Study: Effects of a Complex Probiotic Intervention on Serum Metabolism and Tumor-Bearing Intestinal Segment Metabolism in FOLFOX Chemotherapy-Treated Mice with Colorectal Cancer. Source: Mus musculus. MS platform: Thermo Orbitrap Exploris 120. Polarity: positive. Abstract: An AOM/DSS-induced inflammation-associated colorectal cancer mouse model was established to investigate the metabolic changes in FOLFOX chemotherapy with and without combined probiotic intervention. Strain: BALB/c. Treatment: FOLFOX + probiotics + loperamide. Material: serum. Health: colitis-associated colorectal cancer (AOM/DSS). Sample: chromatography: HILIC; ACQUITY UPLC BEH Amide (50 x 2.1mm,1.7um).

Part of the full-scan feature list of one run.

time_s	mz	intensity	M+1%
173	699.577	4.2e5	68
173	378.046	4.1e5	-
173	719.555	4.0e5	-
173	126.014	3.5e5	-
173	781.062	3.5e5	49
173	657.047	3.4e5	-
173	898.088	3.1e5	86
173	832.578	3.1e5	-
173	895.084	3.0e5	60
173	782.061	2.9e5	59
173	637.070	2.9e5	60
173	833.574	2.8e5	-
173	708.561	2.7e5	34
173	524.371	2.7e5	-
173	586.553	2.6e5	-
173	273.018	2.4e5	-
173	786.601	2.4e5	42
173	824.592	2.2e5	-
173	400.030	2.1e5	-
173	887.098	2.0e5	68
173	1148.118	2.0e5	72
173	634.595	2.0e5	-
173	648.563	1.9e5	-
173	575.557	1.9e5	-
173	645.556	1.8e5	-
173	897.080	1.7e5	-
173	223.006	1.7e5	-
173	719.054	1.7e5	-
173	703.574	1.6e5	-
173	700.076	1.6e5	-
173	150.000	1.6e5	-
173	520.340	1.5e5	-
173	447.221	1.4e5	-
173	1020.094	1.4e5	76
173	949.605	1.4e5	-
173	906.077	1.3e5	-
173	907.074	1.2e5	-
173	1022.091	1.2e5	-
173	968.583	1.2e5	-
173	1032.090	1.1e5	-
173	777.069	1.0e5	-
173	685.204	1.0e5	-
173	726.538	1.0e5	-
173	637.570	9.4e4	-
173	810.600	8.5e4	-
173	137.107	7.1e4	-
174	157.097	9.7e5	-
174	168.044	9.5e5	-
174	645.055	4.6e5	60
174	101.071	4.2e5	-
174	274.165	3.6e5	-
174	143.118	3.4e5	-
174	190.082	3.3e5	-
174	227.103	2.9e5	-
174	249.098	2.6e5	-
174	205.999	2.4e5	-
174	145.097	1.6e5	-
174	130.050	1.6e5	-
174	136.062	1.4e5	-
174	279.134	1.1e5	-
174	1013.113	1.1e5	-
174	147.113	2.7e6	-
174	171.076	2.1e6	8
174	133.097	7.5e5	-
174	116.071	6.9e5	-
174	582.547	6.0e5	40
174	457.532	5.4e5	41
174	180.087	5.2e5	-
174	520.039	5.1e5	41
174	266.054	4.9e5	-
174	153.088	3.9e5	-
174	583.546	3.6e5	-
174	84.081	3.3e5	-
174	574.559	3.0e5	-
174	162.076	3.0e5	-
174	160.097	2.6e5	-
174	88.039	1.9e5	-
174	425.252	1.7e5	-
174	352.129	1.5e5	-
174	234.087	1.4e5	-
174	309.166	1.0e5	-
175	413.998	3.1e6	10
175	396.023	2.8e6	-
175	388.035	2.6e6	26
175	395.526	2.0e6	-
175	469.047	1.2e6	-
175	270.010	9.7e5	-
175	398.021	9.0e5	25
175	276.101	8.9e5	12
175	250.080	6.8e5	-
175	88.076	5.9e5	-
175	397.021	5.9e5	-
175	332.517	5.7e5	-
175	524.096	5.4e5	-
175	396.524	5.3e5	-
175	160.037	4.8e5	-
175	664.031	4.1e5	37
175	198.097	3.9e5	-
175	288.983	3.5e5	-
175	453.070	3.4e5	-
175	914.060	3.1e5	29
175	115.087	2.4e5	-
175	99.092	2.0e5	-
175	531.028	2.0e5	-
175	271.008	1.9e5	-
175	296.093	1.7e5	-
175	386.146	1.6e5	-
175	176.122	1.6e5	-
175	85.028	1.1e5	-
175	265.059	1.1e5	-
176	344.032	1.4e6	9
176	390.106	1.3e6	-
176	279.039	9.4e5	9
176	263.074	6.7e5	-
176	328.055	6.3e5	-
176	263.061	4.1e5	-
176	282.013	4.0e5	-
176	307.026	2.4e5	-
176	140.068	1.8e5	-
176	459.102	1.4e5	-
176	204.087	1.4e5	-
176	330.098	1.1e5	-
176	266.173	1.0e5	-
176	399.079	1.0e5	-
176	158.996	1.0e5	-
176	309.043	9.9e4	-
176	202.108	9.2e4	-
176	287.093	7.1e4	-
176	291.033	6.7e4	-
176	72.081	2.3e6	-
176	148.097	1.4e6	7
176	243.095	1.4e6	-
176	406.080	1.4e6	-
176	359.125	5.0e5	18
176	168.077	3.2e5	-
176	302.085	2.4e5	32
176	259.069	2.1e5	-
176	180.049	1.9e5	-
176	595.126	1.9e5	-
176	279.048	1.8e5	-
176	202.069	1.2e5	-
176	323.000	1.2e5	-
176	579.151	1.2e5	-
176	420.016	1.2e5	-
176	105.068	9.6e4	-
176	216.048	8.0e4	-
176	457.162	7.6e4	-
176	289.072	7.5e4	-
176	215.064	7.3e4	-
176	197.054	7.2e4	-
176	265.116	7.0e4	-
177	127.098	1.4e6	6
177	349.073	2.2e5	-
177	169.986	2.1e5	-
177	318.059	2.1e5	-
177	365.047	1.9e5	-
177	185.960	1.3e5	-
177	291.070	1.2e5	-
177	142.086	8.9e4	-
177	292.127	8.6e4	-
177	184.046	8.4e4	-
177	116.082	8.4e4	-
177	260.149	6.9e4	-
177	241.093	6.5e4	-
177	232.118	6.2e4	-
177	174.128	5.4e4	-
177	290.269	5.4e4	-
177	75.055	5.4e4	-
178	130.098	8.0e5	-
178	262.165	5.2e5	-
178	184.090	5.0e5	12
178	145.134	3.9e5	-
178	112.087	2.2e5	-
178	189.160	1.7e5	-
178	200.077	1.6e5	-
178	269.111	1.4e5	-
178	157.083	1.3e5	-
178	180.979	9.4e4	-
178	305.084	8.5e4	-
178	80.050	7.3e4	-
178	216.134	7.1e4	-
178	179.118	7.1e4	-
178	584.473	6.3e4	-
178	614.484	5.9e4	-
178	183.113	5.7e4	-
178	158.165	5.6e4	-
178	321.058	5.3e4	-
178	171.113	5.2e4	-
178	119.090	2.9e6	3
178	162.113	4.9e5	-
178	200.023	2.9e5	-
178	274.274	2.8e5	21
178	216.054	2.8e5	-
178	277.089	2.4e5	-
178	97.076	2.3e5	-
178	196.023	2.2e5	-
178	144.138	1.7e5	-
178	307.044	1.6e5	-
178	497.320	1.6e5	-
178	228.098	1.6e5	-
